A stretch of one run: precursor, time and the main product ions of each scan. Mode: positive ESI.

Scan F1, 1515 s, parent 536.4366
mass|int
375.293|778
387.294|733
399.303|1055
411.347|638
442.414|862
444.323|10000
454.331|736
467.367|5063
493.337|600
521.369|844

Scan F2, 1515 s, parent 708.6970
mass|int
409.412|981
603.576|670
632.584|10000
648.486|1403
650.544|9121
663.392|865
672.605|858
673.637|2971
690.650|6177
691.573|3860

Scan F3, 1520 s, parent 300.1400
mass|int
166.833|2239
193.031|1074
198.046|1362
225.097|1531
241.282|3298
252.309|1501
253.316|4932
264.304|2435
282.163|5010
283.093|10000

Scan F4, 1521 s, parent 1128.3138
mass|int
149.045|8677
221.084|10000
225.043|6992
281.051|8130
285.010|5015
299.061|6587
341.018|7090
355.070|8340
356.070|4644
359.028|6108

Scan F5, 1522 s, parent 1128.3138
mass|int
149.045|6992
221.084|9595
225.043|6479
239.095|3396
281.051|8647
285.010|4634
299.062|6665
341.018|8320
355.070|10000
359.029|6567

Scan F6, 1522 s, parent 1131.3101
mass|int
149.045|8501
221.084|10000
225.043|6528
281.051|7388
299.062|5498
341.017|5620
342.018|4087
355.070|6050
356.070|4351
359.029|4426

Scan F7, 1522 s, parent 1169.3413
mass|int
492.392|4331
627.461|2059
951.197|2428
1081.873|3484
1110.794|1947
1111.589|1759
1125.902|1763
1134.054|1919
1151.841|8352
1152.613|10000

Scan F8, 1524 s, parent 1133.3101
mass|int
149.045|9930
221.084|10000
225.043|6552
281.051|6311
299.062|4667
341.018|5240
355.070|5080
356.070|4535
357.068|5536
361.027|4192

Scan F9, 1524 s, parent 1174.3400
mass|int
667.219|2439
697.779|2834
972.017|4106
999.924|3051
1000.964|3462
1099.471|3754
1115.717|2561
1125.438|3508
1155.850|10000
1156.802|3098

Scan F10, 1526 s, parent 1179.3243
mass|int
925.865|2144
989.950|2474
1066.498|3100
1078.391|3006
1091.269|3259
1119.869|10000
1120.723|3935
1149.626|2278
1161.848|4160
1162.711|9022

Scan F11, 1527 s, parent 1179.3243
mass|int
531.401|2024
951.825|1585
1046.807|2325
1091.979|1851
1118.922|2412
1119.715|5696
1120.760|2198
1138.005|1529
1160.891|10000
1161.819|9905

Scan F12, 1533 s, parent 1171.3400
mass|int
845.576|1319
919.525|2173
1039.373|936
1054.983|1420
1083.033|1586
1111.021|2114
1111.955|1199
1127.935|1669
1152.764|9495
1153.632|10000

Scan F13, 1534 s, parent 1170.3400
mass|int
897.718|1673
1021.890|1131
1038.130|1329
1039.949|1111
1081.871|1339
1109.883|3304
1134.108|1222
1134.996|1702
1151.881|9769
1152.799|10000

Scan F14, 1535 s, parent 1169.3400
mass|int
1079.846|1180
1109.034|3899
1110.823|1434
1122.580|1587
1133.026|1180
1134.015|1361
1135.532|1246
1150.787|10000
1151.753|6862
1152.790|1115

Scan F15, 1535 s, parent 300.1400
mass|int
114.094|2351
123.100|3540
168.092|1996
200.147|1422
227.140|3367
242.213|2047
254.198|1637
264.264|3203
282.214|10000
283.150|9165

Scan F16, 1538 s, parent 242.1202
mass|int
151.072|305
169.015|938
181.957|10000
183.023|2054
196.227|1204
199.981|868
214.108|461
223.141|454
224.187|3513
225.133|1146

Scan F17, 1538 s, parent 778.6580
mass|int
209.012|2092
221.048|5775
225.007|1608
227.024|1377
237.043|10000
239.058|6098
253.038|6838
255.053|2458
271.050|2696
654.616|3756

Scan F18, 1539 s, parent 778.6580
mass|int
731.441|616
743.466|10000
760.646|1038
761.559|1786

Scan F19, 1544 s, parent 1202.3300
mass|int
149.045|4883
221.084|8101
225.043|5483
281.051|7178
299.062|5425
341.017|7090
355.070|10000
359.028|5444
415.037|3677
429.088|3279

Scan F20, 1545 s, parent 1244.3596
mass|int
877.951|1692
999.199|2186
1100.093|2048
1157.936|2695
1196.309|2537
1208.141|2815
1214.751|2480
1218.221|3132
1226.841|5396
1227.763|10000

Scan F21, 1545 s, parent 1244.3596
mass|int
837.638|1300
881.973|1170
1042.731|1932
1112.030|1900
1183.843|2140
1189.968|1204
1200.641|1212
1208.488|1278
1225.952|10000
1227.173|2796

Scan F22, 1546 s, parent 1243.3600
mass|int
896.104|818
903.636|646
1009.047|639
1040.292|703
1055.241|777
1110.967|678
1112.151|809
1205.718|1087
1224.926|10000
1225.944|6804

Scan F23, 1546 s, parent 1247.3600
mass|int
445.114|5323
518.218|10000
1140.727|4995
1148.981|4585
1188.952|5439
1190.886|4773
1206.968|5265
1209.022|7490
1229.001|8084
1229.689|5130

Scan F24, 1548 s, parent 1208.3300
mass|int
106.058|4951
149.045|10000
221.930|5264
236.220|5223
295.270|5114
342.020|7920
582.584|4923
653.301|6148
679.902|5515
1193.270|7380

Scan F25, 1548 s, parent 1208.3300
mass|int
282.159|4124
342.984|4288
355.071|4327
357.087|9681
429.085|6081
430.057|5024
431.051|10000
432.046|6708
433.147|4602
505.182|4119

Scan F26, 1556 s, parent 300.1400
mass|int
106.034|1539
127.017|1187
195.084|1941
199.003|1449
201.071|1252
209.022|1415
240.830|2732
257.942|2035
282.171|6694
283.173|10000

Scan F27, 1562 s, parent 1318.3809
mass|int
468.850|3838
825.627|5361
877.451|3464
1106.830|2372
1227.060|2864
1261.386|3638
1268.719|2710
1300.536|3455
1301.822|10000
1302.790|5239

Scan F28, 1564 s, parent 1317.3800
mass|int
373.143|2157
715.758|1684
988.872|2449
1167.209|2017
1224.786|2291
1232.671|1578
1257.144|2427
1281.823|2441
1298.898|10000
1300.075|8343

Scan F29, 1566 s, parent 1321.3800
mass|int
821.664|4256
1019.810|4893
1065.773|7866
1067.793|3031
1248.215|2837
1264.946|2919
1270.032|7187
1302.622|6887
1303.428|10000
1304.496|6644

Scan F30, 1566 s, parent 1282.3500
mass|int
283.188|3802
355.047|6692
356.060|4284
357.117|10000
359.101|4494
429.044|4989
430.208|5675
431.109|7989
432.029|7262
433.123|4722

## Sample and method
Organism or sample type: Homo sapiens
Instrument: LTQ Velos ETD
Clinical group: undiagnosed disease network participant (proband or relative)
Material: blood plasma
Method: LC-MS/MS lipidomics, positive mode
Project: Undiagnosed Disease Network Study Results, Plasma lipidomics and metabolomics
